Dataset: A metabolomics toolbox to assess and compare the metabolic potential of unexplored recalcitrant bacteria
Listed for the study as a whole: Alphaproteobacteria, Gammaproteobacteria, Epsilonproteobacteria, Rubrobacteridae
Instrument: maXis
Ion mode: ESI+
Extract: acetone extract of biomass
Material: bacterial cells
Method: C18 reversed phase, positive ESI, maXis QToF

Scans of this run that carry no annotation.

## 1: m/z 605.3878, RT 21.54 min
# mass/charge;I
90.9764;61
129.9882;62
226.9518;102
265.9627;207
574.3668;88
574.8725;58
605.3868;999

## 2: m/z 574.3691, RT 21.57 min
# mass/charge;I
574.3697;999

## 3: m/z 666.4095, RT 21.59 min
# mass/charge;I
90.9775;51
226.9518;104
663.9209;63
664.4180;87
666.4087;999

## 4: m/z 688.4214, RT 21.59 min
# mass/charge;I
226.9525;40
685.9288;62
686.4330;82
688.4218;999

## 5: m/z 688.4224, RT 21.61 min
# mass/charge;I
90.9772;27
226.9523;33
618.9020;33
685.9315;68
686.4328;68
688.4216;999

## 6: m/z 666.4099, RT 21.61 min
# mass/charge;I
226.9522;57
663.9164;70
664.4167;80
666.4092;999

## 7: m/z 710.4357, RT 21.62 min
# mass/charge;I
226.9517;38
640.9147;34
641.4176;46
707.9422;95
708.4453;101
710.4353;999

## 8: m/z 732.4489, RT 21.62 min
# mass/charge;I
226.9514;53
729.9540;62
730.4577;107
732.4482;999

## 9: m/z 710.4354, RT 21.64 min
# mass/charge;I
226.9525;52
707.9451;147
708.4458;210
710.4359;999

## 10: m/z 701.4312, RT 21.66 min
# mass/charge;I
90.9769;170
158.9654;57
226.9520;323
294.9382;32
362.9271;148
430.9151;71
701.4308;999

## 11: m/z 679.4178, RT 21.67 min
# mass/charge;I
609.8980;25
679.4178;999

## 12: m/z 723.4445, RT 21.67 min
# mass/charge;I
226.9526;43
642.9028;32
653.9224;32
654.4276;37
723.4435;999
